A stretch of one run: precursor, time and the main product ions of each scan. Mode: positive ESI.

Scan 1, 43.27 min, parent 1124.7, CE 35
mz Height
1066.6 999
1065.6 884
1106.6 260
1105.7 206
995.6 76
994.6 65
1038.7 35
1095.6 34
1096.7 32
1037.7 25
863.5 24
864.6 21

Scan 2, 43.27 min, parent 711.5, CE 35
mz Height
599.5 999
598.7 301
637.9 53
374.3 50
525.5 49
433.4 44
570.3 42
441.6 41
693.3 35
563.5 33
613.7 32
594.1 26
351.4 25
515.5 22
501.3 22
427.2 21
348.1 20

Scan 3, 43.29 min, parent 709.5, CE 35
mz Height
597.4 999
691.4 57
611.5 35

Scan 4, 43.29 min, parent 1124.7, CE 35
mz Height
1066.6 999
1065.7 886
1106.6 310
1105.7 171
994.6 69
995.6 67
1038.6 34
1096.6 33
1095.6 30
1037.7 25
898.5 22
863.5 22
864.4 22

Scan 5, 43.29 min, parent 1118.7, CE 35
mz Height
1006.9 999
666.4 725
1101.0 707
1089.9 649
734.4 593
1012.8 586
1087.1 581
726.4 572
1091.8 430
983.3 395
962.7 281
1101.7 251
956.7 216
972.2 211
795.4 204
641.4 135
819.3 112

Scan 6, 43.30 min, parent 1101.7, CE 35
mz Height
665.3 999
647.3 295
1083.5 293
485.3 184
1043.4 177
891.5 118
607.3 96
486.4 84
632.3 66
504.1 62
892.4 58
1073.4 50
339.2 48
970.5 47
745.3 47
988.5 41
391.3 31
598.3 29
637.2 26
873.5 25
357.3 24
536.3 22
372.2 21
514.3 21

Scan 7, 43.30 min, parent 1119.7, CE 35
mz Height
1091.6 999
1069.4 771
877.5 592
962.6 573
465.6 526
816.8 526
586.3 526
722.3 519
1047.5 455
912.7 446
949.7 381
782.6 353
1092.7 342
588.2 262
602.8 227
1009.5 208
512.6 192
1101.8 170
763.6 152
828.2 124
738.7 117
795.4 114
609.3 103
810.3 103
1063.0 98
1038.2 96
549.1 82

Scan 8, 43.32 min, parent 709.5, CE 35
mz Height
597.6 999
596.3 98
691.4 60
611.5 56
579.5 25
453.4 22

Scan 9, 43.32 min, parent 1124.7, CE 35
mz Height
1065.7 999
1066.6 953
1105.7 231
1106.6 212
994.5 84
995.7 60
1095.6 38
1096.7 37
1038.7 36
1037.6 36
863.5 26

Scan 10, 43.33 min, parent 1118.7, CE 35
mz Height
1091.6 999
877.6 279
654.5 259
692.6 243
978.9 196
1021.0 107
406.3 94
1079.7 88
504.3 51
655.8 51
962.8 46

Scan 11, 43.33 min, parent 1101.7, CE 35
mz Height
665.2 999
647.3 338
1083.6 286
1043.5 186
485.3 184
607.3 96
891.4 82
486.3 71
391.2 63
504.2 48
339.2 47
598.3 40
892.4 37
970.6 36
1073.5 35
357.2 34
632.2 33
745.2 33
712.4 29
988.5 28
536.3 25
637.4 24
859.4 20
372.3 20

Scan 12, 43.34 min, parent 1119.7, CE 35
mz Height
1075.6 999
1091.8 644
1008.7 395
1092.8 360
1034.8 302
1102.7 291
990.4 284
698.9 272
942.7 252
844.2 219
605.3 212
812.7 184
957.0 168
715.3 158
877.6 158
986.4 152
1020.9 139
910.1 133
962.8 121
768.2 109
1061.8 90
602.2 78
505.6 66
781.6 53
1047.7 53

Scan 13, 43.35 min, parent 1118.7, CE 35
mz Height
1005.2 999
1086.8 470
1091.8 404
709.5 403
586.8 371
622.4 341
914.8 263
477.4 217
914.1 213
908.3 198
876.3 193
763.6 187
1047.7 185
706.5 183
668.6 150
1007.3 144
492.6 138
928.6 128
962.5 108
860.2 77

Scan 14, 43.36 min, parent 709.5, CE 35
mz Height
597.5 999
611.5 167
596.4 112
691.6 58
687.0 44
429.0 39
638.6 37
435.2 36
510.3 33
430.3 33
615.3 30
579.4 26
639.7 25
479.6 25
431.6 24
379.1 21

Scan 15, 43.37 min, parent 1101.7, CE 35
mz Height
665.2 999
1083.7 340
647.3 323
1043.4 222
485.3 201
607.3 102
486.3 99
891.4 89
339.2 86
892.4 64
504.3 50
970.6 42
391.4 39
1073.6 34
859.4 32
988.6 32
598.3 32
834.4 28
536.1 24
456.2 23
778.4 22
514.4 22
833.4 21
535.3 20

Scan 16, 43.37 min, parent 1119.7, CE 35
mz Height
1091.8 999
901.8 448
610.3 396
1008.4 205
645.2 187
914.8 185
765.5 175
1075.6 159
1009.5 156
882.4 143
603.5 133
507.5 118
878.6 111
948.2 107
809.3 107
908.6 106
1062.9 105
855.6 104
974.7 97
834.6 85
836.5 81
1101.9 80
611.0 77
782.4 69
505.3 63
767.0 58
621.5 56
339.2 54
602.7 54
736.5 51
1028.9 50
799.5 41
715.4 37

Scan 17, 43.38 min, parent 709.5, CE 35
mz Height
597.4 999
691.4 52
611.5 50
579.4 38
523.7 31
467.5 23

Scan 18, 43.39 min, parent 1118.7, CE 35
mz Height
797.1 999
948.6 917
790.7 753
864.5 435
1072.6 370
738.9 264
1007.1 254
602.5 247
1075.9 225

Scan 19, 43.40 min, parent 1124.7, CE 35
mz Height
1065.7 999
1066.7 928
1106.6 252
1105.7 225
994.6 84
995.6 67
1096.6 42
1038.7 39
1095.6 36
1037.7 32
863.6 26

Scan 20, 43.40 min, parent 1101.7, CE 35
mz Height
665.3 999
1083.6 276
647.4 247
1043.5 179
485.3 178
486.3 83
892.4 82
607.3 79
891.3 72
970.4 72
339.2 43
504.2 37
637.3 35
514.2 33
1073.5 31
988.5 30
873.7 27
745.4 27
372.1 22
536.3 22
391.4 21

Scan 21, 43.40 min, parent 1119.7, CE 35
mz Height
1076.8 999
877.2 679
1091.7 474
1005.1 343
828.3 323
1009.9 312
962.7 231
900.6 215
1075.7 204
517.7 199
669.2 164
351.4 162
1073.9 146
727.4 139
915.7 132
657.2 118
1003.4 115
1008.5 107
875.8 97
1101.8 94
964.6 73
1045.7 71
975.4 66
948.2 42
981.8 33
536.5 26

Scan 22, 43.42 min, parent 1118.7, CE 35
mz Height
510.0 999
736.6 925
1091.5 820
948.6 731
554.1 673
974.6 539
829.0 500
1088.7 493
904.8 451
962.8 417
991.7 377
657.5 328
722.4 264
907.8 232
1004.9 225
964.0 148

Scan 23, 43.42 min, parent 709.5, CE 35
mz Height
597.6 999
596.9 215
579.6 48
690.2 34
370.5 31
611.5 28
561.6 27
691.5 24
692.9 24
317.2 21

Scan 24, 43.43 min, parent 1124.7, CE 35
mz Height
1066.6 999
1065.6 821
1106.7 213
1105.8 212
995.6 66
994.6 62
1038.6 35
1095.6 31
1096.7 30
1037.6 30
863.5 26
898.6 21

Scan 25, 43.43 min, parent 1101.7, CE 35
mz Height
665.3 999
1083.5 333
647.4 305
485.3 223
1043.6 174
607.2 89
891.5 87
486.3 71
892.5 65
339.3 64
504.3 41
514.3 38
391.4 37
1073.6 37
970.4 37
988.5 35
372.3 34
1042.9 31
598.5 26
745.5 26
619.3 20

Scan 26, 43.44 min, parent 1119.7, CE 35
mz Height
1092.6 999
1091.7 715
761.5 639
863.3 406
948.4 319
682.7 298
890.9 288
912.2 277
910.5 263
795.5 233
763.5 212
1005.7 173
668.6 157
588.6 154
962.4 149
963.9 147
944.3 120
765.5 108
781.9 104
339.3 100
1008.9 100
585.3 100
1061.6 80
813.1 56

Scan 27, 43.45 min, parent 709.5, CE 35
mz Height
597.5 999
611.3 82
579.4 58
353.1 43
509.7 33
595.6 31
497.5 31
387.4 29
691.4 28
428.8 28
453.1 27
383.4 27
620.3 24
460.5 24
243.0 23

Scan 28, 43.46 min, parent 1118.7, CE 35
mz Height
948.7 999
650.3 874
1008.5 809
962.5 522
779.4 478
745.3 363
1100.1 312
809.9 299
1023.9 254
1072.5 250
1089.5 212
408.2 119
1006.2 77
1075.5 75

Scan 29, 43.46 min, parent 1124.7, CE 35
mz Height
1066.6 999
1065.7 858
1106.6 255
1105.6 189
995.7 66
994.5 50
1038.6 40
1095.6 29
1096.6 29
863.6 24
1037.6 23
898.5 20

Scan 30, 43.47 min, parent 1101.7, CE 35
mz Height
665.2 999
647.4 286
1083.6 262
1043.6 217
485.3 157
607.3 104
486.3 92
892.3 63
632.3 60
988.4 50
970.5 47
339.3 47
504.2 43
891.3 37
391.3 34
745.3 33
730.1 32
874.4 28
372.1 28
637.4 28
514.3 26
598.5 24
834.4 23
873.7 21

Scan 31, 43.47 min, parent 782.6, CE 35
mz Height
502.4 999
520.4 430
553.7 369
597.5 268
764.3 228
670.7 188
506.3 174
572.4 147
455.9 93
599.5 85
549.6 79
640.7 75
669.4 75
596.6 72
552.8 62
684.5 57
723.3 53
745.8 49
475.4 44
443.3 40
625.2 38
661.1 38
643.3 38
445.1 33
583.5 33
341.0 29
697.3 28
750.0 26
574.7 25
426.2 21
671.3 21

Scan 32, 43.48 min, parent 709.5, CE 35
mz Height
597.5 999
611.4 73
500.4 28
629.5 26

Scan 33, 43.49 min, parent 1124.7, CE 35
mz Height
1066.6 999
1065.7 557
1106.6 247
1105.7 106
995.6 58
994.5 46
1096.6 39
1038.6 36

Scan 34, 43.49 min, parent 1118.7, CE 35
mz Height
895.8 999
517.5 868
962.7 714
1005.6 692
912.5 688
962.0 658
992.6 629
1100.7 530
654.5 529
823.4 457
1021.0 457
565.0 435
475.3 414
602.1 390
960.8 265
582.2 250
600.0 250
1089.8 174

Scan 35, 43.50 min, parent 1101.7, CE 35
mz Height
665.3 999
647.3 337
1083.7 300
1043.5 220
485.3 215
607.3 105
892.2 95
486.4 92
891.3 86
970.4 82
391.3 50
988.6 48
632.3 47
339.3 42
598.3 36
834.4 36
745.4 36
1073.6 34
504.3 32
357.1 31
536.1 29
875.6 28
372.2 24
514.3 22

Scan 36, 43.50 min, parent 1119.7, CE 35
mz Height
1008.8 999
1087.4 664
1091.5 480
1075.6 475
835.4 357
963.6 352
863.0 341
948.7 325
1005.6 321
763.5 315
962.7 310
1092.7 264
910.5 247
1072.9 200
847.0 186
799.3 170
1049.7 151
1083.8 139
995.5 124
708.2 112
665.6 111
1032.7 108
920.4 91
896.7 88
521.5 69
873.7 46
906.8 31

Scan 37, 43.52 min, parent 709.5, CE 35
mz Height
597.4 999
611.4 37
691.5 26

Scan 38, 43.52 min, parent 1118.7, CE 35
mz Height
1008.7 999
1090.9 985
877.7 811
894.5 809
814.8 759
1091.6 586
838.1 491
864.8 410
1006.5 384
1075.4 376
497.4 368
896.5 368
722.8 366
962.6 363
971.6 357
1058.5 283
669.3 262
1090.0 229

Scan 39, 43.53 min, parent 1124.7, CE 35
mz Height
1066.7 999
1065.7 718
1106.7 249
1105.6 184
995.6 68
994.5 64
1096.7 48
1038.6 31
863.6 24
1095.6 23
1067.7 22

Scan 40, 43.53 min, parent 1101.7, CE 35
mz Height
665.2 999
1083.5 314
647.2 267
485.3 169
1043.4 132
607.4 109
892.3 82
891.2 63
486.3 56
970.5 54
988.5 45
339.1 40
745.3 40
632.5 39
536.1 37
598.3 26
504.3 24
391.2 21
833.8 21

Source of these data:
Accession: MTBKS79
